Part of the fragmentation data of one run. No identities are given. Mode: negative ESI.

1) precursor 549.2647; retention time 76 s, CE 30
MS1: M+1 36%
strong (>30%): 253.215 253.090
medium (5-30%): 299.054 59.015 251.207
weak (<5%): 337.238 253.236

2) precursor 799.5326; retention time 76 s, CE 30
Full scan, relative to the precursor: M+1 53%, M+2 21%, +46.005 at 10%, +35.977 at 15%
strong (>30%): 61.989 799.537
medium (5-30%): 739.487 725.537 737.441 737.529 724.534 772.511

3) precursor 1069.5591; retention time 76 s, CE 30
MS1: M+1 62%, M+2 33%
strong (>30%): 1069.563
weak (<5%): 681.360

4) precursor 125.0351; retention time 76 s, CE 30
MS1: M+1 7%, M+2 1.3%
strong (>30%): 41.999

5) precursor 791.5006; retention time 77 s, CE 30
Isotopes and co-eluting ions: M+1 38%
strong (>30%): 791.500
medium (5-30%): 717.533 750.539
weak (<5%): 588.507 570.483 303.233 750.567 716.512

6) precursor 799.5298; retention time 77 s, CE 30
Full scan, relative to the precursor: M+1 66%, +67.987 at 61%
strong (>30%): 61.989 799.526 739.490 725.533 791.503
medium (5-30%): 791.537 739.531 791.474

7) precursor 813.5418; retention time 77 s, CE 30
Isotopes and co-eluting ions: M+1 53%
strong (>30%): 61.989
medium (5-30%): 813.554 753.561 739.519

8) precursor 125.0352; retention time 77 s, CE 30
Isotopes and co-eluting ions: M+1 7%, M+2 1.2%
strong (>30%): 42.000

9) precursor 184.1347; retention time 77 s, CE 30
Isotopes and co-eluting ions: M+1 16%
strong (>30%): 41.999

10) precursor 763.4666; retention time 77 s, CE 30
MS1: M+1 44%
strong (>30%): 763.471

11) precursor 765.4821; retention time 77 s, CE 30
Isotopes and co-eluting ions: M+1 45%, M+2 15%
strong (>30%): 765.485
weak (<5%): 763.475

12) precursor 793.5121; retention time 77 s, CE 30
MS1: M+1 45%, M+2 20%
strong (>30%): 793.519
medium (5-30%): 765.479

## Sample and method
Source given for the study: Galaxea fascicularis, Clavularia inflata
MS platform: ABI Sciex 6600 TripleTOF
Preparation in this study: Frozen holobiont ground, extracted with methanol/acetonitrile/water (2:2:1), dried, reconstituted in acetonitrile/water; HILIC (BEH Amide) LC-MS/MS on TripleTOF 6600, IDA, positive and negative modes.
Run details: treatment: heat stress (33 °C); method: HILIC, negative mode; time: 72 h; material: whole coral holobiont
Title: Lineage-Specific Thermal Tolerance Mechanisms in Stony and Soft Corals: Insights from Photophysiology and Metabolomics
